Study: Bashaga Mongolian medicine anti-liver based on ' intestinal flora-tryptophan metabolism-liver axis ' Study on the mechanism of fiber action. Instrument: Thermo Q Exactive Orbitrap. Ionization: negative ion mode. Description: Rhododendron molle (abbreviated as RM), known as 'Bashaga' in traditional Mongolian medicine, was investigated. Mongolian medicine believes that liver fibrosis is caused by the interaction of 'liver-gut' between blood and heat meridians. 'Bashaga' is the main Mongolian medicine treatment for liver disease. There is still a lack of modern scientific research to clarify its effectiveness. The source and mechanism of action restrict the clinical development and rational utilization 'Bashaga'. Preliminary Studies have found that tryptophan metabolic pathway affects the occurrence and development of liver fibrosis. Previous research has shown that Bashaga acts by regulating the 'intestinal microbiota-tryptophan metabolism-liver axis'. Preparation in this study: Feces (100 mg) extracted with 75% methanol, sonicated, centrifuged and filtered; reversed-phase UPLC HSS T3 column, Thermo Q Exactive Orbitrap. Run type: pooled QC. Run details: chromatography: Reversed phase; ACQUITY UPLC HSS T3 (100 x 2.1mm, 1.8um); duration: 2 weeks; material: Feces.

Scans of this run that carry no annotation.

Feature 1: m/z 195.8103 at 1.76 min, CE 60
Mass  Relative intensity
61.9869  211
103.9189  1000

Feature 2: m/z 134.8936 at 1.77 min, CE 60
Mass  Relative intensity
55.4081  872
58.0755  821
59.4440  822
61.2757  1000
71.8098  802
74.8748  763
75.2231  921
115.7716  991

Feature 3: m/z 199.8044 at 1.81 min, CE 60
Mass  Relative intensity
55.5157  123
61.9868  1000
71.0490  145
76.7202  130
92.3426  219
114.9500  763
125.1834  155
141.5842  177

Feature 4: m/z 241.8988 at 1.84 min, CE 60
Mass  Relative intensity
61.9869  200
103.9188  1000
104.9194  21

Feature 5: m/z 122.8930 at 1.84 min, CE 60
Mass  Relative intensity
53.9188  209
58.7094  267
87.9239  1000
92.3435  570

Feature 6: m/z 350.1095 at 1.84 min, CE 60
Mass  Relative intensity
63.9919  697
86.0405  734
87.0073  1000
99.9246  999
176.8664  799
197.1717  827
282.0065  917
321.0851  793

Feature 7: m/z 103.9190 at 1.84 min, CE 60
Mass  Relative intensity
87.9240  688
103.9187  1000

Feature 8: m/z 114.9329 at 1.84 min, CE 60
Mass  Relative intensity
57.3173  110
59.7074  112
66.8786  124
77.6887  148
78.7148  134
97.9298  645
99.9247  1000
101.6393  135
102.0438  127
104.2601  131

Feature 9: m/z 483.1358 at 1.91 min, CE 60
Mass  Relative intensity
68.9417  643
131.0284  1000
274.1152  838
285.0608  988

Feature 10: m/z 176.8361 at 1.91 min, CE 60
Mass  Relative intensity
50.1682  520
50.5414  546
53.7498  583
61.5156  600
61.9870  767
65.9757  611
69.2931  613
92.3428  1000
143.9496  624

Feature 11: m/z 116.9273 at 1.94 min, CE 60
Mass  Relative intensity
99.9244  1000
100.9245  89
116.9272  154

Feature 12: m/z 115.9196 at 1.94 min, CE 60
Mass  Relative intensity
97.9300  29
99.9244  1000

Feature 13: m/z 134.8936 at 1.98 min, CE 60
Mass  Relative intensity
63.8775  677
103.1142  835
121.6985  802
130.2140  1000

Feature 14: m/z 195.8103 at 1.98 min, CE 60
Mass  Relative intensity
61.9869  211
103.9188  1000

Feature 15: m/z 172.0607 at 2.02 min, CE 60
Mass  Relative intensity
70.9191  175
99.9243  1000
116.9383  180
161.9111  206

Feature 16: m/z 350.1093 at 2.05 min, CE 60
Mass  Relative intensity
61.5884  572
65.5361  652
76.9184  665
87.0073  1000
100.9011  577
134.6510  635
168.5586  671
216.6430  679
315.6505  671

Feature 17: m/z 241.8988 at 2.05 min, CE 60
Mass  Relative intensity
61.9869  210
103.9189  1000

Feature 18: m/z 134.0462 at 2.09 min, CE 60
Mass  Relative intensity
65.0131  166
68.0239  54
92.0239  412
107.0350  1000
118.9979  25
134.0462  491

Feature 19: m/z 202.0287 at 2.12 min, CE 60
Mass  Relative intensity
79.9560  1000
80.9637  175
93.0932  21
99.9243  26
104.8689  20
108.0555  30
147.8314  23

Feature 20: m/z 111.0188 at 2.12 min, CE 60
Mass  Relative intensity
55.7788  112
69.3791  122
77.7361  133
78.3380  114
81.7196  119
87.5536  153
92.3391  162
92.3442  296
102.7228  133
106.0173  153
109.0828  120
111.0187  1000

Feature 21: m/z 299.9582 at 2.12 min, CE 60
Mass  Relative intensity
51.0761  670
68.8296  706
70.1114  694
75.6982  729
87.5880  1000
129.6021  804

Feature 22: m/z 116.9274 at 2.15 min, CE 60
Mass  Relative intensity
99.9244  1000
100.9245  91
116.9273  161

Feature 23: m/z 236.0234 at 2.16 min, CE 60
Mass  Relative intensity
61.9869  143
79.9558  875
80.9637  1000
90.1031  122
165.0643  128

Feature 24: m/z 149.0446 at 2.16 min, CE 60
Mass  Relative intensity
59.0121  103
61.9869  178
66.0083  1000
75.0072  512
87.9238  188
90.9040  123
103.9188  659
133.0146  164

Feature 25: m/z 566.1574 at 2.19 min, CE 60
Mass  Relative intensity
61.9870  1000
65.0530  69
105.9766  79
168.8828  100
172.1837  87
220.0210  103
308.3693  82
417.0259  114
432.1882  106
450.1665  86
520.8629  110

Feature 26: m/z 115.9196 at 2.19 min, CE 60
Mass  Relative intensity
97.9301  28
99.9244  1000

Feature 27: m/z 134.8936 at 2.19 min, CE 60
Mass  Relative intensity
55.9530  61
65.0129  110
92.0240  403
107.0349  1000
131.0976  67
131.1472  65

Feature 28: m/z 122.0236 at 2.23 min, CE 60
Mass  Relative intensity
52.8709  589
56.1734  605
70.5168  676
83.6969  668
92.3418  1000
108.5403  688
116.5494  704
122.0239  774

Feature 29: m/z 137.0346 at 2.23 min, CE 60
Mass  Relative intensity
59.2099  39
66.0335  305
92.3416  45
92.9184  68
93.0444  1000
119.5274  45
130.2007  42
131.6180  39

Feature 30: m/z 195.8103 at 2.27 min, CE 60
Mass  Relative intensity
61.9869  202
103.9188  1000

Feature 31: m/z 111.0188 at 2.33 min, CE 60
Mass  Relative intensity
56.4050  556
70.6051  646
78.4276  640
92.3413  1000
94.5357  609
111.0181  728

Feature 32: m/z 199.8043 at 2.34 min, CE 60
Mass  Relative intensity
61.9869  1000
64.0493  153
75.0898  143
91.9534  164
114.9502  174
153.0954  147
191.1436  176

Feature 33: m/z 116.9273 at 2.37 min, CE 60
Mass  Relative intensity
99.9244  1000
100.9246  86
116.9272  163

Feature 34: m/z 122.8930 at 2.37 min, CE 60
Mass  Relative intensity
52.7337  148
53.3765  149
54.6985  175
58.8021  167
69.5966  162
87.9238  1000
92.3411  304
100.6939  192
110.2116  189

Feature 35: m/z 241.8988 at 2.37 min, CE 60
Mass  Relative intensity
61.9869  201
103.9188  1000

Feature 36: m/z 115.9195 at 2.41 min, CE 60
Mass  Relative intensity
97.9301  30
99.9244  1000
115.9195  26

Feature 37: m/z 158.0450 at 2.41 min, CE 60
Mass  Relative intensity
71.9617  64
82.0284  973
96.0442  1000
126.8484  51
128.0338  130
130.9800  54

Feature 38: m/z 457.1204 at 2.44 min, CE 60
Mass  Relative intensity
59.0123  273
61.9871  69
75.0074  1000
79.9559  72
81.0643  68
91.8736  65
268.0082  63

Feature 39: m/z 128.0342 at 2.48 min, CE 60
Mass  Relative intensity
51.6669  694
65.9966  768
83.9004  897
92.3441  1000
97.8271  789
109.5024  844

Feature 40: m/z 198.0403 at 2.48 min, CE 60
Mass  Relative intensity
56.9686  73
65.0018  1000
79.9560  141
81.9000  72
94.0282  484
114.9502  144
124.0394  167

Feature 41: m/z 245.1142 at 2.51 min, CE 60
Mass  Relative intensity
50.0329  143
58.0283  580
79.9559  1000
80.9637  844
85.9940  138
119.0497  156
195.9768  125

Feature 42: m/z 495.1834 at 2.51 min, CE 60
Mass  Relative intensity
58.0283  35
59.0124  373
59.9022  20
61.9869  1000
71.0123  37
80.0646  22
82.8746  27
89.0228  144
100.0389  47
310.8871  28
344.8307  32
463.2246  27

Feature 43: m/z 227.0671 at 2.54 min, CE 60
Mass  Relative intensity
57.9995  144
66.0334  1000
94.0282  281
95.0382  176
96.9585  540
107.0366  158
108.0444  163

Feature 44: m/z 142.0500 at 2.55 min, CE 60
Mass  Relative intensity
53.8768  198
55.0174  293
58.0283  1000
62.3818  227
63.1592  209
75.2312  190
86.5466  217
92.3435  318
93.1359  242
118.5031  245

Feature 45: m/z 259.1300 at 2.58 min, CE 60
Mass  Relative intensity
79.9558  1000
80.9637  404
99.9245  344
110.8917  248

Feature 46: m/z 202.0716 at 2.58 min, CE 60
Mass  Relative intensity
55.0174  242
57.0333  202
58.0283  1000
79.9557  253
137.1405  156

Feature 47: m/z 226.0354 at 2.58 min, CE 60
Mass  Relative intensity
66.0334  221
79.9556  190
107.0362  236
108.0442  1000
120.0444  530
197.1194  143
197.1971  128

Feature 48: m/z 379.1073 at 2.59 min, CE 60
Mass  Relative intensity
61.9868  137
76.9690  107
79.9560  1000
80.9638  151
110.8456  58
122.9230  63
303.8759  62
314.9592  61
342.2963  66

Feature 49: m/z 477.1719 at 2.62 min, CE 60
Mass  Relative intensity
55.9775  83
58.0449  84
59.0121  80
75.0737  78
79.9557  159
80.9638  195
96.9588  1000
184.1742  91
282.1890  122

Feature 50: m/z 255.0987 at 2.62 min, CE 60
Mass  Relative intensity
63.9410  100
79.9560  201
80.9639  148
96.9583  134
98.0234  1000
111.0994  101
244.3002  110

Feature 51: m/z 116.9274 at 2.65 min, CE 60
Mass  Relative intensity
73.0279  33
99.9244  1000
100.9245  96
116.9271  157

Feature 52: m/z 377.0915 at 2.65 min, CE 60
Mass  Relative intensity
61.9867  31
79.9558  153
80.9637  1000
301.0515  22

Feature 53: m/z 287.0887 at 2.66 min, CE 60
Mass  Relative intensity
70.6155  526
79.9557  1000
80.9636  786
92.3413  747
128.3877  498
195.6185  529
211.6290  516
243.3035  501
273.5772  550

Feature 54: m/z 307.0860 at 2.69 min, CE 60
Mass  Relative intensity
53.9142  32
61.9868  47
79.9559  499
80.9637  1000
190.8678  36
302.1806  48

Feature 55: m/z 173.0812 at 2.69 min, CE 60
Mass  Relative intensity
51.5406  329
52.2771  338
53.1127  345
57.0331  1000
62.6062  379
81.3455  450
83.4045  400
92.3435  553
100.7781  419
159.5020  436

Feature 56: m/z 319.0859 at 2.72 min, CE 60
Mass  Relative intensity
61.9868  80
79.9560  485
80.9637  1000
108.0437  62
133.9808  55
188.2121  50

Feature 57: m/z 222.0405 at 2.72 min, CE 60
Mass  Relative intensity
65.0018  74
65.9970  26
79.9558  75
80.9636  29
90.0336  28
91.0176  1000
92.0209  28
104.0491  185
107.0361  159
108.0442  303
117.0333  71
131.0365  281
132.0445  410
134.0233  22
134.0598  21
150.0551  62
159.0313  83
160.0393  570

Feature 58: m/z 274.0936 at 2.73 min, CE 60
Mass  Relative intensity
55.0173  94
58.0048  81
58.0283  213
59.0125  91
74.0471  88
79.9559  682
80.9636  1000
81.0324  93
89.0229  359
98.0234  98
149.9697  83
168.0860  77

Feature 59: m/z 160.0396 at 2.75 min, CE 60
Mass  Relative intensity
59.0123  289
61.9869  1000
131.0367  432
132.0445  240

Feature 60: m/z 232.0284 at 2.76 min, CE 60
Mass  Relative intensity
59.0123  65
66.0333  472
79.9559  1000
80.9637  523
82.0283  332
85.0280  133
94.0285  703
99.9244  141
106.9791  115
112.1073  74
124.0391  139
128.9097  63
